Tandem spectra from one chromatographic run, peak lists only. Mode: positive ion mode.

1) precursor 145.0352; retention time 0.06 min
mass, Relative
55.9348, 14
60.9869, 13
62.9296, 33
72.9375, 12
78.9972, 14
84.9597, 105
90.9477, 14
97.0075, 54
104.0088, 39
118.9674, 37
121.9662, 151
122.0192, 1000
126.9556, 60

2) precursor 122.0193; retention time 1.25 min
mass, Relative
60.9869, 26
62.9294, 9
78.9972, 43
80.0498, 7
80.9304, 9
80.9452, 38
95.0493, 6
97.0077, 181
98.9556, 7
99.0032, 42
104.0086, 47
116.9662, 54
120.0236, 15
122.0193, 1000

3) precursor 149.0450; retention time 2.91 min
mass, Relative
71.9296, 200
72.9374, 61
73.0471, 172
75.0263, 60
89.9399, 595
90.9031, 41
91.0577, 246
93.0369, 116
107.9504, 621
121.0285, 116
122.0193, 178
125.9610, 459
130.9663, 805
149.0449, 1000

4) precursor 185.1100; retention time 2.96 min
mass, Relative
84.9599, 1000
143.9968, 136
161.9084, 99

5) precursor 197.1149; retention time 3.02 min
mass, Relative
54.8916, 55
71.9845, 88
78.9767, 68
91.0543, 1000
105.1360, 63
124.0980, 72
174.9848, 304
197.1148, 970

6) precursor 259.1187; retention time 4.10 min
mass, Relative
62.9880, 42
135.1170, 62
194.9416, 114
236.9217, 52
244.0950, 186
259.1193, 1000

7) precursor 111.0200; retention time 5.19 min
mass, Relative
57.9353, 13
69.9343, 27
70.9422, 77
70.9582, 73
72.9375, 13
77.9990, 41
78.9992, 40
87.0042, 162
88.0044, 1000
88.9524, 22
88.9685, 20
89.0021, 221
97.0097, 341
98.0073, 76

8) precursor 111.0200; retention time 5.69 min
mass, Relative
57.9353, 11
69.9343, 12
70.9421, 45
70.9582, 49
77.9990, 33
78.9991, 45
87.0042, 144
88.0043, 1000
88.9524, 10
88.9684, 15
89.0020, 222
97.0096, 284
98.0072, 69

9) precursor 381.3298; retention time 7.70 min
mass, Relative
73.0240, 41
129.0479, 107
145.0428, 244
209.9740, 63
244.8421, 51
381.3296, 1000

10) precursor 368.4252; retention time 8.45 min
mass, Relative
129.0969, 67
200.1651, 82
368.4251, 1000

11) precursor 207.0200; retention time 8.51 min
mass, Relative
115.9642, 1000
116.9726, 35
133.9747, 225
138.9805, 15
142.9750, 19
156.9908, 55
165.1136, 21
165.9910, 75
184.0015, 107

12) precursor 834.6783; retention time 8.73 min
mass, Relative
55.0540, 28
57.0388, 39
83.9250, 29
86.0967, 251
102.0727, 39
146.9818, 140
158.8121, 33
167.9799, 51
184.0733, 1000
268.0036, 150
283.9988, 84
440.0074, 35
504.6517, 39
834.6783, 81

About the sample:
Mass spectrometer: Q Exactive
Run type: blank
Study: ABX 3D Mouse Plates 22-28
MassIVE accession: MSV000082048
